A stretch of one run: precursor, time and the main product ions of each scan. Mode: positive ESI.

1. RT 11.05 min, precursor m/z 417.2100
119.0846 [100%]
120.0878 [65%]
121.0912 [18%]

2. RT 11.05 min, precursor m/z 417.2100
119.0705 [100%]
120.0596 [70%]
297.1219 [29%]
121.0530 [19%]
296.1062 [17%]
279.0956 [8%]
127.0001 [7%]
295.0934 [5%]
399.1724 [5%]
278.1288 [5%]
133.0179 [4%]
128.0206 [3%]
134.0385 [3%]
91.0475 [3%]
281.1161 [3%]
248.1599 [2%]
249.0956 [2%]
277.1705 [2%]
129.0029 [2%]

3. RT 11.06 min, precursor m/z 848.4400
747.5822 [100%]
415.1646 [76%]
416.2257 [69%]
649.5686 [69%]
830.7015 [61%]
663.6669 [56%]
417.2877 [50%]
813.4570 [42%]
788.6435 [37%]
831.4165 [34%]
434.2842 [33%]
509.2653 [28%]
810.5482 [26%]
662.7461 [20%]
432.3532 [20%]
627.5842 [20%]
221.9813 [19%]
791.3748 [18%]
433.3270 [18%]
750.6780 [18%]
704.5834 [17%]
787.7806 [17%]

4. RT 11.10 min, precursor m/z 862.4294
677.6000 [100%]
827.4092 [48%]
802.3595 [39%]
651.8354 [30%]
799.2704 [25%]
235.9783 [18%]
775.3917 [18%]
816.4942 [17%]
847.3782 [14%]
834.2541 [14%]
710.2350 [12%]
695.4348 [12%]
200.0833 [12%]
655.6501 [11%]
845.4308 [11%]
805.4658 [10%]
209.8970 [10%]
844.4680 [9%]
580.4250 [9%]
404.3824 [9%]
820.1418 [8%]
555.5646 [8%]

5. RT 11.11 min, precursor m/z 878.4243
860.4919 [100%]
744.5131 [53%]
843.5474 [48%]
861.5045 [40%]
842.6670 [35%]
835.5403 [31%]
577.5490 [29%]
846.8973 [28%]
667.0887 [23%]
572.1713 [21%]
791.9379 [21%]
691.7643 [18%]
742.4489 [17%]
743.4142 [17%]
851.6105 [16%]
780.7316 [14%]
591.4802 [14%]
767.5015 [13%]
776.3527 [13%]
834.4140 [13%]
816.4249 [13%]
390.2913 [11%]

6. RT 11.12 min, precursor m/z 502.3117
485.2798 [100%]
429.1572 [43%]
484.2875 [32%]
415.1772 [25%]
373.1209 [24%]
413.2140 [18%]
372.0757 [13%]
361.2625 [13%]
428.0903 [12%]
467.2797 [11%]
472.3472 [8%]
323.2508 [6%]
409.1025 [6%]
397.2119 [6%]
119.0487 [5%]
443.2331 [4%]
466.3728 [4%]
458.1751 [4%]
439.2896 [3%]
430.1691 [3%]
402.2494 [3%]
438.2128 [3%]

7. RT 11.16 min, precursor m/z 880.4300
793.5811 [100%]
862.3837 [65%]
845.2271 [32%]
863.4450 [30%]
695.6608 [27%]
827.4503 [13%]
681.6625 [12%]
836.2731 [11%]
774.2431 [10%]
465.3507 [9%]
834.3659 [8%]
851.3490 [8%]
853.3512 [8%]
710.5239 [7%]
779.5483 [7%]
743.3658 [6%]
746.4846 [6%]
852.3387 [6%]
790.4609 [6%]
820.5607 [5%]
677.7233 [5%]
591.4354 [5%]

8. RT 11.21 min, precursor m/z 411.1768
133.0169 [100%]
261.0548 [39%]
243.0549 [34%]
393.2168 [18%]
277.1275 [12%]
111.0108 [11%]
215.0516 [5%]
392.4386 [4%]
365.1793 [4%]
394.2566 [4%]
105.1119 [3%]
201.0621 [3%]
375.2194 [3%]
119.1097 [3%]

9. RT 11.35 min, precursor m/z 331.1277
275.0240 [100%]
174.9645 [60%]
231.0364 [39%]
313.1343 [28%]
226.9965 [8%]
83.0526 [8%]
331.1278 [7%]
180.9816 [6%]
312.1826 [6%]
303.1069 [4%]
285.1188 [4%]
101.0403 [4%]
295.1381 [3%]
249.0714 [3%]
301.0793 [3%]
271.1193 [2%]

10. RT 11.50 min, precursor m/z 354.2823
103.0599 [100%]
175.0603 [83%]
337.1611 [50%]

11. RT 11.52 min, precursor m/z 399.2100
119.0285 [100%]
279.0565 [35%]
381.2104 [32%]
261.0537 [21%]
263.0898 [14%]
299.1067 [12%]
128.9987 [9%]
363.1814 [6%]
132.9760 [5%]
353.1470 [5%]
329.1709 [5%]
120.0316 [5%]
367.1798 [4%]
285.0889 [4%]
249.0961 [3%]
343.1831 [3%]
371.1277 [3%]
361.1849 [3%]
231.0593 [3%]
339.1936 [2%]
151.0890 [2%]
111.0845 [2%]

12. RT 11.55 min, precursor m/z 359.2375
341.1655 [100%]
303.0988 [24%]
313.1672 [19%]
323.1124 [14%]
342.1791 [14%]
271.0854 [11%]
331.1831 [10%]
299.1223 [10%]
321.2719 [10%]
285.1548 [9%]
327.1537 [9%]
251.0315 [6%]
315.1087 [6%]
317.2042 [5%]
269.0645 [5%]
287.1582 [5%]
277.0461 [5%]
238.0763 [4%]
267.1241 [4%]
253.1757 [4%]
197.0597 [4%]
275.1678 [3%]

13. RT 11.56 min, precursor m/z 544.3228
526.2546 [100%]
527.2297 [94%]
403.2041 [25%]
509.2459 [24%]
514.3806 [24%]
535.2171 [14%]
352.1505 [11%]
468.2868 [11%]
483.1714 [10%]
535.8807 [10%]
528.0074 [10%]
508.2793 [9%]
497.5255 [8%]
457.3225 [8%]
498.3431 [8%]
484.4240 [8%]
130.0814 [8%]
481.2773 [7%]
488.1186 [7%]
437.3027 [6%]
209.0783 [6%]
376.3030 [6%]

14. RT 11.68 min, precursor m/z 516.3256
499.3315 [100%]
443.2759 [37%]
373.1829 [13%]
498.3045 [11%]
507.4271 [6%]
481.2900 [5%]
457.2256 [4%]
470.3229 [3%]
305.1807 [3%]
337.2083 [3%]
460.3215 [2%]
400.1360 [2%]

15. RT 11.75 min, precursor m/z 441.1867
119.0330 [100%]
423.2415 [27%]
424.1996 [10%]
307.1890 [6%]
318.0844 [5%]
133.0013 [4%]
422.2715 [4%]
395.1710 [4%]
405.2989 [3%]
321.1080 [3%]
385.2426 [3%]
367.1266 [3%]
409.2233 [3%]
381.2760 [2%]
293.0923 [2%]
432.8074 [2%]
397.2317 [2%]
221.0166 [2%]
366.1856 [2%]

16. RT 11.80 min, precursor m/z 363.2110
307.0630 [100%]
333.1741 [97%]
293.0964 [55%]
317.1705 [45%]
345.1644 [42%]
263.0819 [28%]
249.1060 [21%]
335.1966 [14%]
259.1182 [14%]
195.0962 [10%]
327.1136 [7%]
241.1214 [6%]
271.2086 [4%]
307.6957 [4%]
303.1548 [4%]
251.0187 [4%]
289.1863 [4%]
331.2105 [4%]
221.0967 [4%]
247.0158 [4%]
257.1693 [4%]
305.1572 [3%]

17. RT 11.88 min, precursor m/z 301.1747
283.1599 [100%]
255.1519 [27%]
245.1055 [16%]
273.1747 [13%]
265.2366 [8%]
241.1348 [7%]
282.2057 [7%]
257.1823 [6%]
269.1354 [6%]
259.1248 [5%]
227.0875 [5%]
217.0864 [4%]
284.1949 [4%]
240.2538 [4%]
231.1423 [4%]
173.1194 [4%]
203.0744 [3%]
213.1567 [3%]
243.1592 [3%]
271.2701 [2%]
229.1963 [2%]

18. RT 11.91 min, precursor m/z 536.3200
501.2281 [100%]
519.1965 [43%]
518.4152 [20%]
503.1086 [13%]
280.9944 [8%]
520.9190 [5%]
480.2889 [4%]
520.1184 [3%]
506.4513 [2%]
527.9656 [2%]

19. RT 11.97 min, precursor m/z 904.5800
886.6413 [100%]
887.6208 [46%]
424.0255 [37%]
719.5364 [28%]
869.5164 [27%]
793.5388 [25%]
802.4432 [22%]
644.4897 [22%]
817.6638 [21%]
743.2827 [20%]
858.4984 [20%]
811.2957 [17%]
298.8756 [15%]
868.5817 [15%]
547.1655 [14%]
860.4415 [13%]
806.4424 [13%]
487.4217 [12%]
766.1991 [12%]
874.9235 [12%]
789.3501 [11%]
315.1843 [11%]

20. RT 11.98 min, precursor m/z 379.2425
279.1229 [100%]
361.1888 [30%]
349.2007 [7%]
259.1075 [4%]
323.1188 [4%]
261.0889 [2%]
362.0805 [2%]

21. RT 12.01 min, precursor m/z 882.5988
795.5423 [100%]
847.5154 [79%]
864.4063 [73%]
622.5540 [52%]
716.3786 [42%]
865.4241 [39%]
728.4617 [37%]
697.6797 [25%]
788.3508 [23%]
709.3359 [21%]
811.4361 [18%]
337.8572 [18%]
768.2269 [16%]
600.5193 [16%]
836.6731 [16%]
846.3889 [15%]
693.2183 [14%]
287.0724 [14%]
819.4359 [13%]
644.5513 [13%]
855.3770 [13%]
806.5598 [12%]

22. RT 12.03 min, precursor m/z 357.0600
357.0644 [100%]
287.0041 [91%]
321.2372 [27%]
285.0072 [27%]
286.0077 [18%]
91.0566 [17%]
339.1926 [14%]
319.2222 [8%]
223.1423 [8%]
303.2270 [8%]
237.1438 [6%]
251.1585 [6%]
268.9930 [5%]
338.2153 [5%]
270.9744 [5%]
311.1984 [4%]
221.1477 [4%]
233.1464 [3%]
329.2083 [3%]
287.1164 [3%]
321.1793 [2%]
301.2046 [2%]

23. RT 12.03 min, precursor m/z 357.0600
339.1833 [100%]
321.2178 [72%]
301.0975 [23%]
268.9778 [22%]
319.2487 [13%]
311.1123 [12%]
338.1840 [12%]
266.9875 [8%]
329.1413 [7%]
297.1848 [7%]
340.2631 [6%]
341.0143 [6%]
223.1497 [6%]
287.0635 [5%]
267.9872 [5%]
327.1064 [5%]
283.1154 [5%]
303.2832 [4%]
313.0944 [4%]
315.1385 [4%]
325.1544 [3%]
320.2264 [3%]

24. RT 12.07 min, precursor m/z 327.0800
309.1473 [100%]
281.0817 [78%]
291.1638 [48%]
253.1098 [35%]
271.0770 [31%]
257.1539 [20%]
283.0938 [19%]
251.0109 [14%]
299.2229 [9%]
221.1423 [8%]
308.2125 [8%]
282.1278 [8%]
310.2248 [6%]
270.1536 [6%]
223.0127 [6%]
285.1852 [5%]
235.1246 [5%]
269.1573 [5%]
267.1976 [5%]
297.1810 [4%]
187.1112 [3%]
239.1354 [3%]

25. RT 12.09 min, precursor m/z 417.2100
119.0304 [100%]
120.0343 [65%]
297.0788 [29%]
121.0351 [20%]
399.2093 [19%]
296.0716 [17%]
279.0685 [8%]
126.9675 [7%]
400.1797 [7%]
133.0045 [5%]
295.0896 [5%]
134.0163 [4%]
278.0526 [4%]
127.9451 [4%]
361.1311 [4%]
91.0395 [3%]
281.0786 [3%]
401.0584 [3%]
371.2288 [3%]
277.0409 [2%]
248.0703 [2%]
280.0808 [2%]

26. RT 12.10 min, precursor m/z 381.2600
363.1997 [100%]
185.0391 [43%]
335.1968 [27%]
280.1093 [25%]
364.1670 [21%]
279.1169 [14%]
349.1758 [13%]
281.0897 [13%]
345.2708 [12%]
321.1715 [12%]
325.1044 [10%]
353.1479 [9%]
307.2371 [8%]
362.2784 [7%]
255.1822 [6%]
339.1911 [6%]
261.1360 [5%]
351.2267 [5%]
346.2887 [5%]
337.1561 [4%]
311.1846 [4%]
323.1817 [4%]

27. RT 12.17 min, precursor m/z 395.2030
225.0460 [100%]
155.0448 [20%]
377.1828 [11%]
321.1752 [6%]
245.0698 [3%]
261.0690 [3%]
255.0820 [3%]
349.1673 [3%]
199.0632 [3%]
133.0272 [2%]
335.1768 [2%]
359.1989 [2%]

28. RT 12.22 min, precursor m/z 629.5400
341.2785 [100%]
612.2828 [28%]
345.2655 [22%]
342.2723 [22%]
611.3060 [13%]
343.3026 [10%]
271.1737 [9%]
289.2773 [7%]
267.1803 [5%]
594.3077 [5%]
573.3747 [4%]
599.3544 [3%]
613.3721 [3%]
555.4415 [3%]
569.3344 [3%]
163.1742 [3%]
327.2649 [3%]
145.0077 [3%]
395.3343 [2%]
583.2855 [2%]
201.1413 [2%]
205.1629 [2%]

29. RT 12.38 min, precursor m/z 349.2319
279.1022 [100%]
249.0886 [63%]
331.1781 [18%]
321.2109 [6%]
319.1730 [6%]
261.1208 [3%]
221.1718 [2%]

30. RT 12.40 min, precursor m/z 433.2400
416.2102 [100%]
415.2169 [43%]
398.2051 [28%]
320.8908 [27%]
322.8701 [21%]
119.0116 [14%]
359.1633 [10%]
283.1410 [10%]
253.0727 [9%]
377.1235 [8%]
387.1561 [7%]
397.1247 [5%]
209.0220 [5%]
318.9357 [5%]
265.1208 [4%]
363.2316 [4%]
299.1760 [4%]
191.0824 [3%]
266.1194 [3%]
210.8219 [3%]
405.2441 [3%]
173.0897 [3%]

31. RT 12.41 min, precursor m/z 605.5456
605.5399 [100%]
265.1945 [28%]
267.2039 [12%]
531.6169 [7%]
247.1857 [6%]
588.3111 [6%]
321.2298 [6%]
587.2962 [6%]
575.2139 [6%]
532.2845 [4%]
597.0239 [3%]
341.2940 [3%]
249.2125 [2%]
135.0115 [2%]
514.1013 [2%]
549.4603 [2%]
149.0202 [2%]
137.0560 [1%]
266.2348 [1%]
165.0945 [1%]
323.2530 [1%]
570.3222 [1%]

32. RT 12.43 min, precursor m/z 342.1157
133.0387 [100%]
151.0538 [73%]
248.0370 [44%]
324.1679 [41%]
266.0626 [31%]
98.0280 [31%]
323.1800 [30%]
193.0614 [23%]
235.0732 [22%]
178.0037 [15%]
202.0738 [12%]
265.1425 [11%]
325.1187 [9%]
115.9891 [9%]
285.1697 [7%]
296.1660 [6%]
219.0707 [6%]
91.0542 [6%]
97.0301 [6%]
174.0075 [5%]
150.0446 [5%]
281.1491 [5%]

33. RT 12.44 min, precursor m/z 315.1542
297.1731 [100%]
259.0579 [96%]
269.1371 [35%]
287.1796 [19%]
279.1976 [11%]
273.1452 [7%]
255.1591 [7%]
296.1547 [6%]
298.1704 [6%]
271.1340 [6%]
187.1028 [5%]
245.1762 [5%]
215.0783 [5%]
241.1865 [5%]
165.0186 [5%]
257.1198 [4%]
251.1839 [4%]
209.0855 [3%]
133.1202 [3%]
227.1098 [3%]
203.2371 [3%]
253.2081 [3%]

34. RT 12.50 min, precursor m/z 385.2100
349.2319 [100%]
385.2081 [27%]
285.1204 [23%]
249.1439 [23%]
279.1543 [13%]
331.2213 [5%]
221.1493 [2%]
297.1644 [2%]

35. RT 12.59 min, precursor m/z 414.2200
397.1635 [100%]
396.1998 [49%]
280.0657 [39%]
263.0654 [24%]
279.0393 [22%]
379.2044 [8%]
132.9612 [8%]
342.1538 [5%]
134.0684 [5%]
368.2478 [4%]
247.1203 [3%]
119.0707 [2%]

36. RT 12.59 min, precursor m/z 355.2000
319.2214 [100%]
249.1430 [44%]
221.1492 [41%]
355.1978 [20%]
285.1255 [6%]
329.1621 [6%]
274.9309 [6%]
199.2221 [5%]
242.2281 [5%]
327.3362 [5%]
130.0160 [5%]
142.1779 [5%]

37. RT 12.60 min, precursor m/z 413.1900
279.1020 [100%]
395.1720 [26%]
133.0285 [16%]
119.0486 [7%]
263.0928 [3%]

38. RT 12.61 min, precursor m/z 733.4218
319.1821 [100%]
184.0117 [48%]
221.1125 [23%]
249.0939 [14%]
185.0007 [7%]
716.3097 [5%]
715.2855 [3%]
698.3409 [2%]

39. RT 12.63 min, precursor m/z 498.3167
480.2700 [100%]
422.1555 [62%]
421.1357 [41%]
481.2442 [37%]
313.2187 [18%]
452.1984 [16%]
462.3449 [15%]
357.2008 [14%]
442.1902 [10%]
272.1013 [10%]
273.1864 [8%]
463.2309 [7%]
393.2811 [6%]
364.2392 [6%]
228.1215 [6%]
378.1685 [6%]
489.9326 [5%]
441.2066 [5%]
411.2254 [5%]
435.2845 [4%]
438.2469 [4%]
413.1998 [4%]

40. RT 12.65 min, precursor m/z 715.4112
319.1826 [100%]
698.3439 [30%]
221.1212 [14%]
249.0744 [10%]
697.3267 [10%]
680.4142 [7%]
320.0197 [3%]
669.3456 [2%]
656.4934 [2%]

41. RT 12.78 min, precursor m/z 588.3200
135.0793 [100%]
571.2910 [69%]
136.0826 [54%]
326.1803 [34%]
286.1495 [34%]
327.1834 [28%]
285.1462 [22%]
287.1522 [22%]
325.1771 [18%]
133.0637 [11%]
173.0945 [10%]
137.0856 [8%]
174.0980 [6%]
134.0670 [6%]
421.2245 [5%]
191.1050 [4%]
192.1082 [4%]
420.2223 [3%]
107.0482 [3%]

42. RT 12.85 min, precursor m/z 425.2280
119.0635 [100%]
291.1432 [19%]
275.1408 [19%]
215.0562 [17%]
161.1050 [12%]
133.0235 [12%]
408.3531 [11%]
187.1047 [6%]
141.0306 [6%]
233.0909 [6%]
151.0526 [5%]
407.2631 [4%]
390.3119 [4%]
91.0637 [3%]
171.0699 [3%]
277.0982 [3%]
365.1597 [3%]
383.1805 [2%]
203.0968 [2%]
197.0782 [2%]

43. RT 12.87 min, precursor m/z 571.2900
327.1573 [100%]
326.1611 [99%]
286.1093 [95%]
285.1073 [68%]
287.1149 [58%]
135.0165 [57%]
325.1520 [53%]
328.1583 [45%]
329.1656 [36%]
136.0040 [33%]
266.0833 [28%]
265.0936 [17%]
267.0904 [15%]
459.2302 [15%]
284.1215 [12%]
173.0381 [10%]
553.2947 [9%]
174.0334 [8%]
283.1042 [7%]
159.0339 [7%]
137.0353 [6%]
554.3743 [6%]

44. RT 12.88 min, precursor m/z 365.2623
249.1438 [100%]
221.1493 [99%]
319.2216 [72%]
365.2639 [13%]
179.0662 [8%]
291.2270 [7%]
167.0663 [5%]
267.1544 [5%]
133.0638 [4%]
295.1854 [2%]
192.1214 [2%]

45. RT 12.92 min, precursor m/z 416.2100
119.0526 [100%]
120.0485 [64%]
296.0913 [29%]
295.0968 [16%]
127.0100 [9%]
278.0727 [8%]
133.0032 [5%]
398.2369 [4%]
277.0500 [4%]
248.0856 [3%]
91.0387 [3%]
127.9744 [3%]
134.0241 [3%]
280.1413 [3%]
399.2337 [3%]
279.0917 [3%]

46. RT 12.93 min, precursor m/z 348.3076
330.2233 [100%]
256.2572 [91%]
300.2267 [54%]
331.2278 [47%]
292.1280 [40%]
166.0586 [35%]
249.1169 [34%]
306.1389 [28%]
279.1824 [15%]
122.0655 [13%]
318.1693 [12%]
260.3004 [11%]
224.1850 [10%]
313.2867 [10%]
266.1628 [8%]
210.2432 [7%]
233.0665 [7%]
320.2847 [7%]
293.0467 [7%]
268.2967 [7%]
321.2624 [5%]
234.2299 [5%]

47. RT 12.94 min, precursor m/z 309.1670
291.1612 [100%]
267.0938 [97%]
249.0616 [85%]
253.0906 [32%]
277.1950 [26%]
281.1585 [18%]
177.1138 [12%]
273.2437 [11%]
263.1905 [11%]
132.9971 [11%]
241.1359 [10%]
135.0855 [9%]
141.0108 [7%]
265.1047 [7%]
221.1701 [6%]
235.2335 [6%]
175.1900 [5%]
207.0256 [5%]
225.1870 [4%]
251.1886 [4%]
209.2031 [4%]
292.2880 [4%]

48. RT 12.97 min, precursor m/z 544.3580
526.3031 [100%]
514.3102 [81%]
527.3051 [64%]
496.3198 [40%]
509.2829 [10%]
535.3918 [10%]
403.2526 [9%]
471.2767 [8%]
528.0137 [5%]
501.2881 [5%]
536.3969 [5%]
488.2263 [4%]
285.1332 [4%]
484.2552 [4%]
508.3503 [4%]
513.2502 [4%]
495.3528 [3%]
410.2152 [3%]
515.2205 [3%]
500.1964 [3%]
184.0417 [3%]
499.2253 [3%]

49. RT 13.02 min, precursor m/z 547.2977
529.2589 [100%]
530.3156 [78%]
517.1940 [55%]
233.1115 [40%]
538.3203 [34%]
427.2085 [28%]
411.1927 [23%]
512.2787 [23%]
501.2684 [20%]
273.1454 [20%]
511.2888 [19%]
251.1069 [18%]
460.2340 [17%]
393.2603 [14%]
539.0685 [14%]
413.2489 [14%]
207.9062 [13%]
442.2385 [11%]
119.0743 [10%]
477.2637 [10%]
133.0663 [10%]
397.2303 [9%]

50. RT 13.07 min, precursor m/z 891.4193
873.4072 [100%]
847.4673 [54%]
706.6685 [50%]
760.7625 [37%]
874.5441 [33%]
631.5788 [23%]
755.5259 [22%]
831.5040 [19%]
828.3563 [19%]
838.3608 [18%]
845.4188 [17%]
591.4449 [16%]
832.6488 [16%]
835.3329 [15%]
861.4313 [14%]
815.4399 [13%]
681.7782 [12%]
375.2111 [11%]
780.5348 [11%]
777.3099 [11%]
791.4301 [11%]
754.5871 [11%]

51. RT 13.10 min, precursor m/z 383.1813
119.0846 [100%]
383.1816 [45%]
347.2168 [27%]
233.1490 [23%]
283.1223 [21%]
365.2093 [15%]
313.1148 [10%]
317.2054 [9%]
282.1288 [8%]
345.2372 [8%]
277.1385 [7%]
292.1935 [7%]
133.0638 [7%]
247.1646 [6%]
165.0871 [6%]
281.1260 [6%]
269.1269 [5%]
232.1308 [5%]
337.2115 [5%]
249.1430 [5%]
319.2220 [4%]
327.1547 [4%]

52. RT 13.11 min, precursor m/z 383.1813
365.1704 [100%]
347.1555 [48%]
119.0204 [37%]
327.0859 [31%]
233.0777 [13%]
337.2098 [11%]
283.0615 [11%]
215.0244 [10%]
366.1453 [10%]
313.1789 [10%]
355.1336 [9%]
353.1582 [8%]
323.1641 [7%]
364.2043 [6%]
339.1989 [6%]
309.1284 [5%]
247.1413 [5%]
133.0419 [4%]
249.0677 [4%]
345.2112 [4%]
317.2634 [4%]
325.1449 [4%]

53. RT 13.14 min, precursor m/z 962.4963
777.4015 [100%]
493.2272 [90%]
945.4782 [26%]
209.0741 [6%]
944.5658 [4%]

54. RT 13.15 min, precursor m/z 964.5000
779.4704 [100%]
947.4772 [43%]
778.4715 [35%]
495.2537 [31%]
494.2022 [26%]
493.2345 [25%]
946.4979 [16%]
929.6635 [15%]
918.4901 [8%]
777.5102 [5%]
489.6962 [4%]
902.7673 [4%]
828.5792 [3%]
738.2380 [3%]
928.6140 [3%]
822.7253 [3%]
209.1039 [3%]
393.2531 [3%]
920.6437 [2%]
873.5062 [2%]

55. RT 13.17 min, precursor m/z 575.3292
299.0896 [100%]
557.3444 [35%]
558.2897 [19%]
545.1864 [15%]
333.2038 [10%]
529.3434 [10%]
540.3941 [8%]
566.6277 [7%]
321.2552 [6%]
301.1207 [6%]
515.4193 [5%]
519.2748 [5%]
539.4048 [5%]
390.3233 [4%]
505.2409 [4%]
341.1406 [4%]
511.1282 [3%]
477.3119 [3%]
237.1843 [3%]
543.0970 [2%]
265.2366 [2%]
259.1055 [2%]

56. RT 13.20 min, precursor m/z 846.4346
661.6127 [100%]
829.5399 [21%]
828.5469 [11%]
811.5805 [10%]
660.6043 [10%]
659.6182 [8%]
531.3444 [5%]
304.2951 [4%]
695.3667 [4%]
700.6022 [3%]
605.5341 [3%]
745.5101 [3%]
564.3251 [3%]
761.4394 [3%]
546.3871 [3%]
662.5413 [3%]
790.5065 [3%]
817.3632 [3%]
731.4108 [3%]
810.5829 [3%]
710.5839 [2%]
827.4986 [2%]

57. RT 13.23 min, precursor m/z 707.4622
690.4583 [100%]
647.4456 [91%]
184.0118 [16%]
677.2661 [8%]
689.4863 [7%]
235.0643 [3%]
184.9863 [3%]
291.2290 [3%]
236.7528 [2%]
691.3267 [2%]
352.8929 [2%]
672.3309 [2%]

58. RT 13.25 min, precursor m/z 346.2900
87.0495 [100%]
260.2239 [41%]
164.0426 [36%]
328.1967 [7%]
225.1800 [6%]
313.1760 [6%]
104.0299 [3%]
314.1940 [3%]

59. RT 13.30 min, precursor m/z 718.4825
184.0006 [100%]
577.5468 [51%]
701.4083 [33%]
700.3651 [11%]
683.2502 [6%]
658.4611 [3%]
184.9218 [2%]
709.8455 [2%]
674.3526 [2%]

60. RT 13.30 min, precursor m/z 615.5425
615.5439 [100%]
330.2784 [13%]
479.2362 [4%]
286.2719 [3%]
256.2614 [3%]
329.2817 [2%]
304.2817 [2%]
433.3407 [1%]
356.2935 [1%]
158.9626 [1%]
331.2817 [1%]
119.0846 [1%]
296.2730 [1%]
312.2681 [1%]
567.5217 [1%]
146.0606 [1%]
294.2599 [1%]

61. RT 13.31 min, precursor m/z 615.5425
479.2432 [100%]
598.3317 [41%]
312.2259 [40%]
433.3428 [22%]
480.2344 [15%]
304.2670 [15%]
286.2409 [15%]
597.2171 [14%]
585.1544 [10%]
330.2463 [10%]
356.2881 [9%]
256.1548 [8%]
313.3078 [7%]
555.3989 [7%]
571.5451 [6%]
606.6246 [6%]
311.2716 [6%]

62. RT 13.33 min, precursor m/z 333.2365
315.1763 [100%]
233.1155 [98%]
263.1158 [51%]
303.2083 [28%]
277.1110 [16%]
287.1607 [15%]
305.2393 [15%]
297.2209 [10%]
314.2868 [9%]
291.1521 [9%]
251.1994 [8%]
316.1516 [7%]
127.0638 [6%]
273.1991 [6%]
249.1508 [6%]
259.2026 [5%]
151.0055 [5%]
289.2086 [4%]
271.2457 [4%]
275.2430 [4%]
245.1002 [3%]
133.1256 [3%]

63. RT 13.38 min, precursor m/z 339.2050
283.1055 [100%]
321.1662 [31%]
295.1503 [25%]
239.0764 [16%]
277.1605 [11%]
303.2109 [8%]
265.1658 [7%]
269.1017 [7%]
279.1314 [7%]
253.1577 [4%]
311.1852 [4%]
293.1554 [3%]
320.2126 [3%]
247.2532 [3%]
322.2272 [3%]
227.0627 [2%]
297.1016 [2%]

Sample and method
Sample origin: Homo sapiens
Acquired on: LTQ Orbitrap Velos
Preparation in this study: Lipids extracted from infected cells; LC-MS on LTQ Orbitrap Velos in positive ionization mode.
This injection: material: cells; treatment: mock infection; dose: MOI 5; method: lipidomics, positive ionization, LTQ Orbitrap Velos; time: 60 h post-infection; strain: 2B4
Project: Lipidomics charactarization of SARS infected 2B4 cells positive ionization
